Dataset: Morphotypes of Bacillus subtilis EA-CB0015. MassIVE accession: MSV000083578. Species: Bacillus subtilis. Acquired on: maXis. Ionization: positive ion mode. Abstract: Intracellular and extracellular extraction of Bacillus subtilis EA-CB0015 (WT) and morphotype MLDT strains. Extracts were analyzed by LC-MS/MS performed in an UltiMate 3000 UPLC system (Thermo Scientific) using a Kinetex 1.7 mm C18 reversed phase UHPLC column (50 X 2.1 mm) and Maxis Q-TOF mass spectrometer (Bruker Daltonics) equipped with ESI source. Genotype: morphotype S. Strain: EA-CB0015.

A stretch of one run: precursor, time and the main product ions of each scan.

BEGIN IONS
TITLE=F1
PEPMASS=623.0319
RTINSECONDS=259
540.006 100
623.032 94
477.989 39
558.018 36
475.993 25
393.969 23
455.986 20
413.975 16
415.973 13
331.954 12
541.008 10
351.961 9
289.944 7
457.981 7
329.956 5
559.018 5
353.955 5
373.963 5
478.988 4
287.947 4
333.947 4
291.939 4
395.965 4
311.945 3
END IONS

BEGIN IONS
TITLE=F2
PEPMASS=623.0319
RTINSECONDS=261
623.032 100
540.006 99
477.988 38
558.016 32
393.969 22
475.993 22
455.987 17
413.974 14
415.970 13
541.010 11
331.952 10
351.959 9
289.941 7
457.983 6
290.928 4
395.964 4
478.985 4
333.950 4
291.938 4
353.952 4
END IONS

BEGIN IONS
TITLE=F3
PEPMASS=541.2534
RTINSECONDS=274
541.254 100
532.743 19
532.245 10
523.737 7
533.244 7
526.247 5
527.257 5
524.236 3
523.246 3
527.759 3
526.746 2
518.741 2
512.244 2
517.736 2
515.219 2
290.096 2
509.737 2
509.226 2
524.730 2
514.732 2
533.752 2
369.676 1
508.732 1
378.107 1
136.080 1
371.668 1
510.237 1
510.760 1
406.205 1
412.691 1
518.226 1
316.063 1
485.740 1
483.746 1
420.192 1
275.091 1
END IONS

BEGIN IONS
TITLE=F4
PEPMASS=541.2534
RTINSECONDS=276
541.251 100
533.240 19
532.743 18
136.076 10
532.264 9
523.737 6
393.684 6
527.262 5
371.677 4
428.707 4
107.047 4
533.749 4
524.243 4
378.116 4
181.099 4
511.737 4
418.198 4
392.150 4
510.739 4
257.076 3
384.686 3
406.194 3
228.023 3
226.080 3
500.215 3
524.207 3
385.127 3
372.173 3
470.222 3
420.194 3
461.214 3
394.679 3
362.670 3
356.277 3
385.188 3
527.768 3
END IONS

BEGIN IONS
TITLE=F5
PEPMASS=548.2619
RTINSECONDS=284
548.261 100
539.750 16
539.257 11
540.254 11
534.258 6
530.744 5
533.258 5
525.750 3
524.744 3
531.242 3
533.758 3
136.078 3
534.765 3
525.250 2
518.255 2
540.751 2
530.250 2
516.749 2
522.237 2
517.235 2
516.241 2
409.707 1
531.747 1
328.113 1
524.257 1
352.684 1
435.721 1
400.708 1
517.735 1
334.070 1
436.200 1
120.069 1
526.251 1
469.226 1
518.752 1
257.080 1
END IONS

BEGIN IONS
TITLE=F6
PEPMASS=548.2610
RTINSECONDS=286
548.260 100
539.748 17
539.254 10
540.252 7
530.746 5
531.241 4
534.257 4
533.256 3
530.250 3
533.758 3
540.747 3
525.752 3
524.748 3
524.245 2
516.745 2
515.737 2
525.252 2
541.254 1
517.753 1
492.747 1
522.234 1
531.743 1
534.758 1
328.111 1
491.251 1
409.705 1
136.080 1
106.055 1
413.192 1
378.683 1
435.711 1
366.693 1
526.251 1
468.734 1
517.239 1
516.252 1
END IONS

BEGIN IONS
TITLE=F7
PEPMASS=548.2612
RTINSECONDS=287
548.260 100
539.752 19
539.256 11
540.249 9
531.240 6
533.255 5
530.748 5
370.295 4
540.760 4
534.264 4
524.749 4
525.752 3
521.737 2
435.656 2
378.680 2
522.238 2
525.268 2
482.236 2
212.098 2
517.249 2
366.182 2
257.067 2
490.742 2
535.255 2
136.077 2
531.738 2
120.068 2
534.762 2
409.708 2
541.752 2
352.684 2
418.220 2
378.102 2
491.236 2
356.167 2
533.768 2
END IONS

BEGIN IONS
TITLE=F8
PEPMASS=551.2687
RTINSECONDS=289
548.762 100
548.260 68
549.265 41
539.754 21
540.251 20
549.767 13
409.713 10
530.741 10
136.076 9
539.264 9
531.237 7
120.067 7
533.242 7
524.765 6
533.772 6
541.254 6
279.110 6
440.201 5
198.221 5
531.737 5
548.694 5
338.205 5
437.211 5
392.204 4
525.231 4
107.055 4
334.169 4
400.714 4
264.067 4
542.255 4
531.269 4
535.262 4
181.098 4
539.671 4
290.090 4
370.770 4
END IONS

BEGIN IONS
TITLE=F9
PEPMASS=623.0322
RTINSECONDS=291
540.005 100
623.033 95
477.989 38
558.016 36
393.970 23
475.992 22
455.987 19
413.975 15
331.953 14
415.972 12
351.959 11
541.009 10
289.945 6
457.981 5
125.993 5
395.965 5
373.963 5
478.987 4
353.953 4
269.938 4
329.958 4
333.949 4
287.945 4
204.975 4
291.938 4
290.924 4
274.932 4
559.021 4
416.955 3
494.005 3
END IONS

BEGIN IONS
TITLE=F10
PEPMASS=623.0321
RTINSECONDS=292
623.032 100
540.005 95
477.988 37
558.015 31
475.992 23
455.986 21
393.970 20
331.953 12
413.976 12
415.973 11
351.957 9
541.007 8
457.984 6
289.943 6
559.021 5
311.946 4
333.949 4
353.951 4
287.947 4
478.983 4
395.967 4
352.943 4
END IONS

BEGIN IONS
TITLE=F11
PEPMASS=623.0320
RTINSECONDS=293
623.032 100
540.005 98
477.988 42
558.018 30
393.969 25
475.992 23
455.988 20
413.974 15
541.009 14
415.971 11
331.953 9
351.959 8
457.982 7
289.942 5
353.954 5
329.957 5
287.950 5
269.938 5
559.017 4
416.958 4
373.964 4
290.925 4
END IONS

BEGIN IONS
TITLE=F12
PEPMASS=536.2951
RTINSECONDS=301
136.078 100
212.237 69
278.113 33
212.103 30
233.094 22
250.118 19
213.242 17
237.220 16
299.138 12
181.101 11
101.075 11
341.284 11
261.086 10
299.268 10
281.125 9
323.131 9
213.106 9
316.157 9
375.130 8
392.158 8
324.255 8
306.241 8
254.245 8
351.253 7
226.080 7
300.140 7
137.079 7
260.106 7
251.126 6
534.314 6
107.049 6
421.264 6
191.086 6
340.159 6
132.076 6
393.161 6
END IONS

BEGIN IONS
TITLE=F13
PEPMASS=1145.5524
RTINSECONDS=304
262.117 100
245.092 95
159.092 75
213.088 56
183.151 32
502.230 28
185.095 24
445.216 24
355.194 24
316.162 23
503.227 22
374.170 21
240.178 19
480.242 19
577.272 19
272.172 18
203.081 17
300.166 17
252.095 16
263.114 16
487.179 14
358.141 13
573.259 13
160.100 12
299.137 12
375.210 12
398.200 10
481.245 10
224.095 10
380.198 9
471.235 9
1075.527 9
360.134 9
129.102 8
159.061 8
561.265 8
END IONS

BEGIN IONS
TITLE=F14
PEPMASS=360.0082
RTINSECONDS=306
300.289 100
256.263 62
212.233 23
194.139 11
155.013 10
132.103 9
339.212 8
134.916 7
276.170 7
119.088 7
152.054 7
165.077 7
120.068 7
173.084 6
257.046 6
194.053 6
314.145 6
261.956 6
207.007 6
284.084 6
344.327 6
139.035 5
END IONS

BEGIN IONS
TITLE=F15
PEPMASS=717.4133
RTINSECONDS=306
458.259 100
226.119 71
233.146 53
115.089 35
607.308 30
459.265 24
441.239 23
394.160 18
327.166 18
343.204 16
361.204 16
440.245 15
328.172 14
187.145 13
370.260 13
215.138 12
198.127 12
234.153 11
493.228 11
132.105 11
484.331 10
229.119 9
376.150 9
240.237 9
647.406 8
102.060 8
460.265 7
609.316 7
608.323 7
589.299 7
227.112 7
344.176 7
465.233 7
508.239 6
330.163 6
466.234 6
END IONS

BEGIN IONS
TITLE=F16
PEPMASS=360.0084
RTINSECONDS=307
256.262 100
300.288 97
212.234 47
132.105 10
319.173 10
358.197 9
175.151 9
106.055 8
128.068 8
146.124 8
130.054 8
135.106 7
113.064 7
127.078 7
245.229 7
299.952 7
315.037 7
318.092 7
222.886 7
274.018 7
201.107 7
338.078 7
275.174 7
307.931 7
END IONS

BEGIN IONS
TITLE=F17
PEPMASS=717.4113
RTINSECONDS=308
226.117 100
458.258 93
233.152 47
607.298 29
370.257 26
115.089 24
441.232 22
608.322 22
459.255 17
484.335 17
231.105 16
309.157 16
361.214 15
228.122 14
327.167 14
102.058 13
212.096 13
197.130 13
579.312 12
589.279 12
442.238 12
330.161 12
187.140 11
198.127 11
226.225 11
230.117 10
440.251 10
343.259 9
493.235 9
310.142 9
394.166 9
282.138 9
299.169 8
343.196 8
281.162 8
535.764 8
END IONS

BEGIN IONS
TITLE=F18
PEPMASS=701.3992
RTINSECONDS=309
226.118 100
356.240 51
115.090 48
226.216 33
328.247 31
198.123 28
327.166 22
102.059 20
231.098 19
701.399 16
523.781 15
309.156 14
558.290 13
357.243 13
524.277 12
575.318 11
187.144 11
227.120 10
169.136 9
244.132 9
607.311 8
330.166 7
338.232 7
692.886 6
213.087 6
470.318 6
329.253 6
692.392 6
514.777 5
101.074 5
310.236 5
209.191 5
686.350 5
230.116 5
325.188 5
310.150 5
END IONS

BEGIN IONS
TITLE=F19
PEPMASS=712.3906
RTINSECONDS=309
115.090 100
226.117 70
328.247 50
102.058 46
226.216 43
356.242 42
712.395 34
492.303 25
209.191 15
329.252 15
534.777 14
187.144 13
526.259 13
198.123 13
338.228 12
310.234 10
227.120 10
227.216 10
493.303 9
701.383 9
248.100 8
690.344 7
357.250 7
535.269 6
435.304 6
202.121 6
268.126 6
701.888 6
309.153 6
442.231 6
328.146 6
231.096 6
311.208 5
197.129 5
203.106 5
703.383 5
END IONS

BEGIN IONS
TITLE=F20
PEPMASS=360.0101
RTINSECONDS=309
300.292 100
256.260 63
102.099 16
316.063 11
257.262 11
339.234 11
319.070 10
358.363 10
212.239 10
243.207 10
167.091 10
145.027 9
226.086 9
163.006 9
191.108 9
234.053 8
307.960 8
169.990 8
245.026 8
END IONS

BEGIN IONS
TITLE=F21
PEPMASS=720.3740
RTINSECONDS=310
720.375 100
226.116 29
458.258 24
327.161 21
698.370 20
115.090 17
233.153 15
534.254 14
440.239 14
343.205 12
607.309 11
441.231 10
459.263 10
195.010 10
691.302 9
226.218 9
102.056 9
711.382 9
689.285 8
328.169 8
542.755 8
689.342 8
699.381 8
697.356 8
169.133 7
473.198 7
344.181 7
708.852 7
520.738 7
370.256 7
699.320 7
187.148 7
452.147 7
453.200 7
503.210 7
589.301 7
END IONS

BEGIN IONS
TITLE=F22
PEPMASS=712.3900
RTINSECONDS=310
398.237 100
226.117 94
115.089 89
102.059 71
328.249 66
226.215 63
356.241 63
712.391 61
492.303 30
198.125 29
209.189 25
329.249 21
327.163 20
376.254 17
493.301 15
370.255 15
534.777 15
526.271 14
357.246 13
244.124 13
432.204 13
535.780 12
227.125 11
692.938 10
328.187 10
399.234 10
197.128 9
575.323 9
560.256 9
687.895 9
169.141 9
534.730 9
95.095 8
187.147 8
470.329 8
525.987 8
END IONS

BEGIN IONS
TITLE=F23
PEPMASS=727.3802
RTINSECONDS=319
226.118 100
727.383 94
458.260 71
459.264 38
233.148 30
607.304 30
115.089 23
705.371 21
441.230 18
187.146 17
198.122 16
384.271 15
608.315 14
361.198 14
542.749 14
132.103 12
327.161 12
144.066 12
343.198 12
102.059 12
498.355 12
234.147 11
330.165 11
136.079 11
309.151 11
231.099 10
521.740 10
376.150 9
440.246 9
579.319 9
705.862 9
265.122 9
589.291 9
444.240 9
215.140 8
520.742 8
END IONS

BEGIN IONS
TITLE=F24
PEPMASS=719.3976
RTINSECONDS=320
115.090 100
226.119 57
102.059 55
370.260 35
342.262 33
240.231 31
719.394 29
223.206 16
371.264 15
506.314 14
227.122 13
327.167 11
198.125 10
526.760 9
169.136 8
231.097 8
526.255 7
268.132 7
324.249 6
244.127 6
144.067 6
330.170 6
458.259 6
535.275 6
187.145 5
116.090 5
285.243 5
507.322 5
208.109 5
590.273 5
226.082 5
534.760 5
708.414 5
212.104 4
126.056 4
197.127 4
END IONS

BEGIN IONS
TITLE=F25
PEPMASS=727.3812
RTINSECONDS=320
458.259 100
226.117 74
233.148 35
727.377 35
115.089 25
607.306 24
459.262 20
187.145 18
608.312 15
441.240 15
327.163 15
132.102 15
198.126 14
384.265 13
361.207 12
343.198 12
442.238 12
520.737 10
169.135 10
356.273 9
376.153 9
686.382 9
230.109 9
440.253 9
609.299 9
394.164 8
460.263 8
344.186 8
234.149 8
254.238 8
705.369 8
227.101 7
215.142 7
328.162 7
244.131 7
265.119 7
END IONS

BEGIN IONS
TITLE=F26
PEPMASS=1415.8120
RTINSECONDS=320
1415.831 100
226.118 76
932.464 52
327.166 38
115.090 36
1046.550 33
198.125 33
461.236 31
558.286 29
933.475 25
914.476 20
309.154 20
1047.572 20
1317.762 19
833.411 19
915.454 19
230.115 19
370.259 19
647.403 17
575.321 17
229.121 17
124.115 17
169.133 16
1397.793 15
231.093 15
816.394 15
576.322 14
905.495 14
1069.632 14
181.099 13
394.155 12
342.261 12
904.476 12
328.170 12
1388.829 11
540.277 11
END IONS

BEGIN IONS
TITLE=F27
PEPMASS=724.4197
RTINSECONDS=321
458.259 100
226.119 70
233.150 40
115.091 34
607.308 27
459.261 25
441.238 23
356.280 21
327.158 20
227.122 20
661.414 17
198.121 17
460.274 16
718.377 16
384.277 16
608.320 16
254.244 16
187.145 14
215.135 14
343.196 14
440.261 13
493.233 13
309.150 12
132.107 12
438.208 12
230.118 11
498.352 10
394.163 10
213.093 10
330.160 10
589.286 9
102.061 9
376.150 9
237.128 9
312.155 8
437.195 8
END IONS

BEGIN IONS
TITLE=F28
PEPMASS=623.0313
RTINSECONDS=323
540.004 100
623.033 99
477.988 41
558.016 33
475.992 28
393.969 22
455.986 19
415.970 14
413.974 13
331.954 12
541.011 11
289.942 8
457.982 8
351.956 7
478.988 5
269.937 5
333.948 4
353.954 4
291.940 4
349.964 4
373.970 4
559.019 4
287.946 4
290.925 4
395.965 4
END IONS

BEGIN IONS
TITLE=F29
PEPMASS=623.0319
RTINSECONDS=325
540.005 100
623.032 89
477.987 43
558.017 34
393.970 24
475.993 23
455.986 21
413.975 16
415.970 15
541.008 14
331.953 13
351.959 9
289.942 8
457.983 7
353.953 6
478.985 6
287.946 5
291.938 5
373.963 5
333.948 5
559.018 5
290.927 4
329.956 4
395.964 4
269.936 3
309.950 3
349.961 3
END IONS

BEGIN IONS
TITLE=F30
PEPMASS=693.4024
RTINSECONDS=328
226.119 100
115.090 77
340.247 44
198.123 36
231.100 28
309.150 19
102.059 18
327.164 16
187.147 13
558.293 11
454.329 10
330.164 10
523.779 9
169.134 9
244.126 8
227.123 8
312.254 7
693.411 7
203.107 7
684.402 7
211.208 7
350.221 7
575.314 6
461.241 6
422.245 6
212.105 6
607.317 6
515.265 6
622.024 6
617.393 6
185.095 5
229.113 5
302.308 5
116.089 5
181.096 5
124.113 4
END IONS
